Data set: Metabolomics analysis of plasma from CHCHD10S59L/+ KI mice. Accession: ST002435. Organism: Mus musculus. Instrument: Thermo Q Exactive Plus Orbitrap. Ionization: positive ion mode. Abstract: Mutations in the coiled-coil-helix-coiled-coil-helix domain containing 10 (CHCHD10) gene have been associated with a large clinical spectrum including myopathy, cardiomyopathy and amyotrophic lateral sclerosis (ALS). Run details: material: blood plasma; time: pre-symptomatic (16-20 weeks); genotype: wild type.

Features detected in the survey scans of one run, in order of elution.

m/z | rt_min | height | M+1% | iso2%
114.067 | 5.97 | 4.6e5 | - | -
191.107 | 5.97 | 4.1e5 | - | -
120.081 | 5.97 | 2.8e5 | - | -
59.061 | 5.97 | 3.2e5 | - | -
157.076 | 5.97 | 2.4e5 | - | -
342.140 | 5.98 | 1.3e6 | 14 | 3
364.122 | 5.98 | 6.4e5 | - | -
170.060 | 5.98 | 3.8e5 | - | -
61.041 | 5.98 | 5.3e5 | - | -
209.093 | 5.98 | 3.7e5 | - | -
227.080 | 5.98 | 2.5e5 | - | -
72.082 | 5.99 | 1.0e6 | - | -
86.061 | 5.99 | 6.7e5 | - | -
186.161 | 5.99 | 2.8e5 | - | -
249.062 | 6.00 | 1.3e6 | 13 | -
385.037 | 6.01 | 3.2e5 | 16 | -
341.306 | 6.01 | 3.1e5 | 29 | -
116.107 | 6.02 | 8.6e5 | 7 | -
98.097 | 6.02 | 2.7e5 | - | -
120.102 | 6.03 | 3.0e5 | - | -
248.126 | 6.04 | 1.5e6 | 15 | -
173.079 | 6.04 | 5.9e5 | 7 | -
61.041 | 6.04 | 4.6e5 | - | -
217.105 | 6.04 | 4.2e5 | 13 | -
112.076 | 6.06 | 4.9e5 | - | -
174.124 | 6.07 | 2.9e5 | - | -
261.132 | 6.08 | 3.1e5 | - | -
226.864 | 6.08 | 2.6e5 | - | -
83.061 | 6.08 | 9.5e5 | - | -
432.919 | 6.09 | 1.2e6 | - | -
327.117 | 6.09 | 3.8e5 | - | -
352.899 | 6.09 | 3.5e5 | - | -
90.968 | 6.10 | 7.1e5 | - | -
86.061 | 6.10 | 5.1e5 | - | -
199.991 | 6.10 | 3.4e5 | - | -
201.093 | 6.10 | 3.2e5 | - | -
228.085 | 6.10 | 5.0e5 | - | -
295.943 | 6.11 | 3.7e5 | - | -
737.863 | 6.11 | 3.3e5 | - | -
703.869 | 6.11 | 1.7e6 | 34 | -
170.079 | 6.11 | 1.4e6 | - | -
91.981 | 6.11 | 8.8e5 | - | -
771.356 | 6.11 | 6.7e5 | - | -
668.872 | 6.11 | 6.2e5 | 14 | -
839.343 | 6.12 | 3.7e5 | - | -
737.362 | 6.12 | 5.8e5 | - | -
159.968 | 6.13 | 1.5e6 | - | -
132.004 | 6.13 | 1.1e6 | - | -
160.969 | 6.13 | 6.5e5 | - | -
92.982 | 6.13 | 4.2e5 | - | -
488.874 | 6.13 | 3.8e5 | - | -
556.861 | 6.13 | 3.3e5 | - | -
703.367 | 6.13 | 2.8e5 | - | -
635.881 | 6.14 | 1.7e6 | 40 | -
805.350 | 6.14 | 7.6e5 | 60 | -
202.069 | 6.14 | 5.7e5 | - | -
61.041 | 6.14 | 4.6e5 | - | -
736.860 | 6.14 | 1.6e6 | - | -
624.849 | 6.14 | 3.0e5 | - | -
364.122 | 6.15 | 1.7e6 | - | -
230.064 | 6.15 | 8.9e5 | - | -
420.886 | 6.15 | 5.5e5 | - | -
156.063 | 6.15 | 3.1e5 | - | -
184.058 | 6.15 | 2.6e5 | - | -
692.837 | 6.16 | 2.7e5 | - | -
216.923 | 6.16 | 9.0e5 | - | -
218.920 | 6.16 | 3.9e5 | - | -
74.097 | 6.17 | 6.8e5 | - | -
112.076 | 6.17 | 5.1e5 | - | -
83.061 | 6.18 | 1.3e6 | - | -
61.041 | 6.18 | 4.6e5 | - | -
267.117 | 6.19 | 9.2e5 | - | -
302.197 | 6.20 | 4.1e5 | 25 | -
215.126 | 6.20 | 3.5e5 | - | -
281.905 | 6.20 | 3.5e5 | - | -
86.061 | 6.21 | 5.5e5 | - | -
61.041 | 6.21 | 4.6e5 | - | -
211.070 | 6.21 | 3.1e5 | - | -
319.151 | 6.21 | 5.2e5 | 14 | -
120.102 | 6.21 | 3.4e5 | - | -
80.949 | 6.22 | 4.7e5 | - | -
114.092 | 6.22 | 4.9e5 | - | -
116.107 | 6.23 | 3.3e5 | - | -
86.061 | 6.24 | 5.4e5 | 7 | -
173.056 | 6.25 | 3.0e5 | - | -
220.109 | 6.25 | 2.8e5 | - | -
176.119 | 6.26 | 2.6e5 | - | -
645.301 | 6.27 | 7.7e5 | 29 | 8
270.065 | 6.27 | 3.4e5 | - | -
713.288 | 6.27 | 2.9e5 | 44 | -
141.959 | 6.27 | 2.7e5 | - | -
623.319 | 6.27 | 1.8e6 | 32 | 6
141.066 | 6.27 | 8.9e5 | 7 | -
86.061 | 6.27 | 6.3e5 | - | -
341.306 | 6.27 | 5.4e5 | 24 | -
266.056 | 6.27 | 3.6e5 | - | -
123.056 | 6.27 | 3.2e5 | - | -
601.336 | 6.27 | 1.6e6 | 29 | 7
61.041 | 6.28 | 4.8e5 | - | -
74.061 | 6.28 | 4.6e5 | - | -
581.310 | 6.30 | 2.8e5 | 28 | -
288.218 | 6.30 | 2.7e5 | - | -
103.055 | 6.31 | 1.9e6 | 9 | -
346.026 | 6.31 | 1.3e6 | 13 | -
248.126 | 6.31 | 4.4e5 | 13 | -
549.989 | 6.31 | 2.5e5 | 20 | -
118.066 | 6.32 | 5.0e5 | 11 | -
149.060 | 6.32 | 3.2e5 | - | -
186.161 | 6.32 | 3.1e5 | - | -
83.061 | 6.32 | 1.3e6 | - | -
289.101 | 6.32 | 5.6e5 | 18 | -
102.128 | 6.32 | 2.7e5 | - | -
61.041 | 6.33 | 5.3e5 | - | -
362.242 | 6.33 | 2.6e5 | - | -
136.112 | 6.34 | 5.5e5 | - | -
181.109 | 6.35 | 6.3e5 | 11 | -
61.041 | 6.35 | 5.6e5 | - | -
132.066 | 6.35 | 2.9e5 | - | -
158.118 | 6.35 | 2.5e5 | - | -
222.149 | 6.35 | 2.5e5 | - | -
112.076 | 6.35 | 5.7e5 | - | -
282.229 | 6.35 | 3.9e5 | - | -
196.145 | 6.35 | 2.8e5 | - | -
114.092 | 6.36 | 5.7e5 | - | -
158.154 | 6.36 | 3.7e5 | - | -
61.041 | 6.36 | 5.4e5 | - | -
113.071 | 6.36 | 5.3e5 | - | -
74.061 | 6.36 | 5.3e5 | - | -
319.151 | 6.36 | 3.0e5 | - | -
223.989 | 6.36 | 2.9e5 | - | -
214.144 | 6.36 | 2.6e5 | - | -
102.092 | 6.37 | 2.0e6 | 6 | -
479.303 | 6.37 | 7.7e5 | 38 | 5
283.112 | 6.37 | 5.8e5 | 12 | -
150.128 | 6.37 | 4.5e5 | - | -
130.159 | 6.37 | 3.7e5 | - | -
342.140 | 6.37 | 3.2e5 | - | -
129.103 | 6.37 | 4.7e5 | - | -
70.066 | 6.37 | 4.1e5 | - | -
123.100 | 6.37 | 3.1e5 | - | -
182.986 | 6.38 | 8.6e5 | - | -
144.982 | 6.38 | 4.7e5 | - | -
124.087 | 6.38 | 4.6e5 | - | -
141.959 | 6.38 | 4.5e5 | - | -
282.280 | 6.38 | 2.9e5 | - | -
139.988 | 6.38 | 2.5e5 | - | -
223.142 | 6.39 | 1.1e6 | 13 | -
59.061 | 6.39 | 3.6e5 | - | -
61.041 | 6.42 | 4.8e5 | - | -
595.287 | 6.42 | 3.4e5 | - | -
555.294 | 6.43 | 9.9e5 | 29 | -
573.305 | 6.43 | 5.1e5 | 29 | -
237.158 | 6.44 | 3.8e5 | 12 | -
424.234 | 6.47 | 7.8e5 | - | -
112.076 | 6.47 | 5.3e5 | - | -
543.428 | 6.47 | 3.1e5 | 32 | -
497.347 | 6.47 | 1.0e6 | 27 | 7
475.366 | 6.47 | 9.2e5 | 35 | 7
74.097 | 6.48 | 1.4e6 | - | -
401.248 | 6.48 | 9.4e5 | 21 | 5
150.078 | 6.50 | 2.9e5 | - | -
301.213 | 6.51 | 2.6e5 | 17 | -
246.207 | 6.52 | 5.1e5 | 14 | -
124.087 | 6.52 | 3.8e5 | - | -
120.102 | 6.53 | 3.6e5 | - | -
104.071 | 6.53 | 2.9e5 | - | -
61.041 | 6.54 | 5.0e5 | - | -
208.134 | 6.54 | 2.9e5 | - | -
545.444 | 6.55 | 2.8e5 | 33 | -
112.076 | 6.56 | 5.4e5 | - | -
115.087 | 6.56 | 3.2e5 | - | -
112.076 | 6.57 | 5.1e5 | - | -
141.959 | 6.60 | 4.2e5 | - | -
185.165 | 6.61 | 1.8e6 | 11 | -
312.041 | 6.61 | 6.8e5 | 11 | -
273.218 | 6.61 | 3.9e5 | 19 | -
177.070 | 6.61 | 3.0e5 | - | -
128.071 | 6.61 | 2.0e6 | - | -
61.041 | 6.62 | 5.1e5 | - | -
246.207 | 6.62 | 6.7e5 | 15 | -
86.061 | 6.63 | 6.4e5 | - | -
106.087 | 6.64 | 1.8e6 | - | -
120.102 | 6.64 | 3.5e5 | - | -
171.150 | 6.64 | 1.6e6 | 12 | -
154.123 | 6.64 | 3.7e5 | 14 | -
401.248 | 6.65 | 9.4e5 | - | -
116.108 | 6.65 | 8.5e5 | 8 | -
112.076 | 6.66 | 5.9e5 | - | -
60.045 | 6.66 | 3.0e5 | - | -
120.102 | 6.68 | 3.5e5 | - | -
130.159 | 6.68 | 3.2e5 | - | -
338.245 | 6.69 | 7.4e5 | 20 | -
360.227 | 6.69 | 2.8e5 | 17 | -
545.444 | 6.69 | 2.5e5 | 35 | -
61.041 | 6.69 | 4.6e5 | - | -
59.061 | 6.69 | 3.1e5 | - | -
132.066 | 6.70 | 2.7e5 | - | -
172.095 | 6.70 | 9.5e5 | - | -
70.066 | 6.71 | 3.6e5 | - | -
120.102 | 6.71 | 3.5e5 | - | -
421.341 | 6.71 | 3.9e5 | 29 | -
226.046 | 6.72 | 1.3e6 | 11 | -
72.082 | 6.72 | 9.8e5 | 6 | -
60.045 | 6.72 | 3.3e5 | - | -
136.076 | 6.73 | 1.9e6 | 9 | -
165.055 | 6.73 | 1.7e6 | 10 | -
119.050 | 6.73 | 6.6e5 | 9 | -
567.239 | 6.73 | 5.7e5 | - | -
123.045 | 6.73 | 7.8e5 | 10 | -
147.044 | 6.73 | 4.1e5 | 8 | -
242.020 | 6.74 | 5.2e5 | 10 | -
363.205 | 6.75 | 3.2e5 | - | -
257.994 | 6.76 | 9.5e5 | 13 | 18
526.294 | 6.76 | 3.6e5 | 30 | -
74.061 | 6.77 | 3.6e5 | - | -
208.014 | 6.80 | 1.3e6 | - | -
86.061 | 6.80 | 5.3e5 | - | -
61.041 | 6.81 | 3.8e5 | - | -
528.757 | 6.81 | 2.8e5 | - | -
109.917 | 6.81 | 2.8e5 | - | -
294.844 | 6.81 | 1.6e6 | 4 | 6
462.767 | 6.81 | 9.6e5 | - | -
210.883 | 6.81 | 8.1e5 | - | -
216.064 | 6.81 | 7.0e5 | - | -
126.921 | 6.81 | 4.8e5 | - | -
79.990 | 6.81 | 3.5e5 | - | -
546.729 | 6.82 | 1.6e6 | 9 | 14
83.061 | 6.82 | 7.4e5 | - | -
714.653 | 6.82 | 5.6e5 | 11 | 19
630.691 | 6.82 | 5.6e5 | - | -
798.615 | 6.82 | 5.5e5 | 17 | -
610.721 | 6.82 | 3.1e5 | - | -
188.069 | 6.83 | 5.2e5 | - | -
83.061 | 6.84 | 5.8e5 | - | -
122.939 | 6.84 | 5.7e5 | - | -
79.990 | 6.84 | 2.7e5 | - | -
61.041 | 6.85 | 3.6e5 | - | -
274.874 | 6.86 | 1.3e6 | 5 | 28
526.759 | 6.86 | 7.0e5 | - | -
442.797 | 6.86 | 6.5e5 | - | -
313.853 | 6.86 | 4.8e5 | - | -
190.912 | 6.86 | 4.3e5 | - | -
358.836 | 6.86 | 3.2e5 | - | -
397.815 | 6.86 | 2.4e5 | - | -
122.911 | 6.87 | 3.5e5 | - | -
112.896 | 6.89 | 1.7e6 | - | -
114.893 | 6.89 | 4.9e5 | - | -
482.326 | 6.89 | 3.3e5 | 25 | -
282.817 | 6.89 | 2.8e5 | - | -
532.704 | 6.89 | 2.4e5 | - | -
280.819 | 6.90 | 5.0e5 | - | -
518.266 | 6.90 | 2.9e5 | 30 | -
480.310 | 6.92 | 6.7e5 | - | -
766.578 | 6.92 | 2.6e5 | 56 | -
409.284 | 6.92 | 6.3e5 | 24 | 7
830.573 | 6.92 | 3.8e5 | 51 | -
72.082 | 6.92 | 2.9e5 | - | -
824.619 | 6.92 | 2.7e5 | 63 | -
74.097 | 6.93 | 6.0e5 | - | -
114.032 | 6.93 | 5.8e5 | - | -
371.328 | 6.93 | 3.2e5 | 15 | -
60.045 | 6.93 | 3.1e5 | - | -
851.570 | 6.94 | 2.5e5 | - | -
338.245 | 6.95 | 1.3e6 | 21 | -
83.061 | 6.95 | 1.0e6 | - | -
376.201 | 6.95 | 9.4e5 | 19 | 8
151.144 | 6.95 | 5.7e5 | - | -
820.588 | 6.95 | 5.0e5 | 50 | -
102.056 | 6.95 | 2.5e5 | - | -
225.971 | 6.95 | 8.8e5 | 7 | 16
125.000 | 6.95 | 2.7e5 | - | -
86.097 | 6.96 | 5.7e5 | - | -
837.622 | 6.96 | 5.2e5 | - | -
104.053 | 6.96 | 5.0e5 | - | -
74.097 | 6.96 | 4.9e5 | - | -
795.612 | 6.96 | 3.7e5 | - | -
133.032 | 6.97 | 6.3e5 | - | -
326.281 | 6.97 | 4.0e5 | - | -
516.250 | 6.98 | 4.6e5 | 28 | -
838.634 | 6.98 | 5.2e5 | 51 | -
98.985 | 6.98 | 4.4e5 | - | -
61.041 | 6.98 | 4.2e5 | - | -
125.000 | 6.99 | 5.4e5 | - | -
842.514 | 6.99 | 2.8e5 | - | -
73.029 | 6.99 | 2.7e5 | - | -
792.593 | 6.99 | 6.7e5 | 53 | -
828.554 | 6.99 | 5.9e5 | 51 | 49
796.588 | 7.00 | 1.2e6 | 43 | -
840.650 | 7.00 | 5.0e5 | 45 | -
842.665 | 7.00 | 2.8e5 | 49 | -
492.250 | 7.01 | 6.0e5 | 24 | -
72.082 | 7.01 | 3.6e5 | - | -
794.571 | 7.01 | 3.2e5 | 38 | -
260.186 | 7.01 | 2.4e5 | - | -
86.061 | 7.01 | 6.6e5 | - | -
74.097 | 7.01 | 5.5e5 | - | -
826.635 | 7.01 | 2.9e5 | 60 | -
61.041 | 7.02 | 4.0e5 | - | -
132.102 | 7.03 | 1.6e6 | - | -
826.598 | 7.03 | 4.6e5 | - | -
61.041 | 7.03 | 3.8e5 | - | -
792.556 | 7.03 | 2.5e5 | 56 | -
98.985 | 7.04 | 7.3e5 | - | -
74.097 | 7.04 | 6.2e5 | - | -
60.045 | 7.04 | 3.5e5 | - | -
132.066 | 7.04 | 3.0e5 | - | -
88.076 | 7.05 | 1.1e6 | - | -
83.061 | 7.05 | 8.4e5 | - | -
768.593 | 7.05 | 1.7e6 | 49 | -
125.000 | 7.05 | 8.2e5 | - | -
818.512 | 7.06 | 2.0e6 | 47 | -
86.061 | 7.07 | 5.7e5 | - | -
237.087 | 7.07 | 5.7e5 | - | -
132.102 | 7.07 | 1.9e6 | - | -
778.541 | 7.07 | 5.0e5 | 46 | -
61.041 | 7.07 | 4.6e5 | - | -
263.097 | 7.07 | 3.4e5 | - | -
818.656 | 7.07 | 2.8e5 | - | -
83.061 | 7.07 | 1.2e6 | 5 | -
98.985 | 7.07 | 7.9e5 | - | -
840.580 | 7.07 | 4.4e5 | 35 | -
744.591 | 7.07 | 3.6e5 | 43 | -
452.278 | 7.07 | 3.4e5 | - | -
768.556 | 7.08 | 2.9e5 | 49 | -
834.588 | 7.09 | 1.6e6 | 46 | 27
838.575 | 7.09 | 8.6e5 | 53 | -
799.607 | 7.09 | 8.1e5 | - | -
742.577 | 7.09 | 7.9e5 | 43 | -
86.061 | 7.09 | 6.2e5 | - | -
832.572 | 7.09 | 6.4e5 | 63 | -
61.041 | 7.10 | 4.1e5 | - | -
798.603 | 7.10 | 1.7e6 | - | -
98.985 | 7.11 | 1.3e6 | - | -
114.092 | 7.12 | 5.6e5 | - | -
468.346 | 7.12 | 2.8e5 | - | -
114.055 | 7.12 | 2.7e5 | - | -
192.123 | 7.12 | 2.6e5 | - | -
787.177 | 7.13 | 4.1e5 | 64 | -
817.072 | 7.13 | 2.9e5 | - | -
798.566 | 7.14 | 7.5e5 | - | -
172.133 | 7.14 | 3.1e5 | - | -
792.630 | 7.14 | 3.4e5 | - | -
754.541 | 7.14 | 3.2e5 | - | -
786.011 | 7.15 | 4.5e5 | 42 | -
804.550 | 7.15 | 2.9e5 | - | -
770.609 | 7.16 | 1.0e6 | 38 | -
118.087 | 7.16 | 1.7e6 | - | -
820.525 | 7.16 | 1.1e6 | 51 | -
114.067 | 7.16 | 3.1e5 | - | -
381.253 | 7.17 | 2.6e5 | - | -
112.076 | 7.17 | 6.0e5 | - | -
104.071 | 7.17 | 3.1e5 | - | -
240.233 | 7.17 | 2.9e5 | - | -
343.296 | 7.17 | 1.2e6 | 32 | -
83.061 | 7.17 | 9.4e5 | - | -
830.555 | 7.17 | 3.3e5 | - | -
132.102 | 7.18 | 1.6e6 | 10 | -
810.578 | 7.18 | 3.1e5 | - | -
810.543 | 7.19 | 6.6e5 | 57 | 89
844.607 | 7.19 | 6.1e5 | 44 | -
282.280 | 7.19 | 3.9e5 | - | -
795.515 | 7.19 | 3.7e5 | - | -
149.100 | 7.19 | 1.1e6 | - | -
760.037 | 7.19 | 4.3e5 | 58 | -
173.092 | 7.20 | 4.4e5 | - | -
61.041 | 7.20 | 3.9e5 | - | -
177.095 | 7.20 | 3.0e5 | - | -
83.061 | 7.21 | 1.3e6 | - | -
185.077 | 7.21 | 1.0e6 | - | -
58.065 | 7.21 | 5.5e5 | - | -
829.616 | 7.21 | 4.7e5 | - | -
117.074 | 7.21 | 2.8e5 | - | -
140.011 | 7.21 | 2.5e5 | - | -
761.141 | 7.21 | 5.1e5 | - | -
166.063 | 7.21 | 3.7e5 | - | -
787.542 | 7.21 | 3.2e5 | - | -
809.037 | 7.21 | 2.5e5 | - | -
104.108 | 7.22 | 5.2e5 | - | -
760.021 | 7.22 | 2.7e5 | - | -
759.119 | 7.22 | 6.8e5 | - | -
166.087 | 7.22 | 4.7e5 | - | -
70.066 | 7.22 | 2.8e5 | - | -
160.061 | 7.23 | 3.2e5 | - | -
192.139 | 7.23 | 2.7e5 | - | -
765.602 | 7.23 | 2.5e5 | - | -
147.085 | 7.23 | 6.5e5 | - | -
758.041 | 7.23 | 3.0e5 | - | -
822.603 | 7.23 | 2.9e5 | - | -
760.123 | 7.24 | 3.3e5 | - | -
758.011 | 7.24 | 5.5e5 | 47 | -
114.055 | 7.24 | 2.9e5 | - | -
217.108 | 7.24 | 2.6e5 | - | -
856.573 | 7.25 | 5.9e5 | 76 | -
840.577 | 7.25 | 4.5e5 | - | -
785.530 | 7.25 | 3.0e5 | - | -
144.066 | 7.26 | 1.8e6 | - | -
830.593 | 7.26 | 9.3e5 | 52 | -
820.551 | 7.26 | 9.2e5 | 56 | -
828.613 | 7.26 | 9.0e5 | - | -
794.510 | 7.26 | 7.1e5 | 59 | -
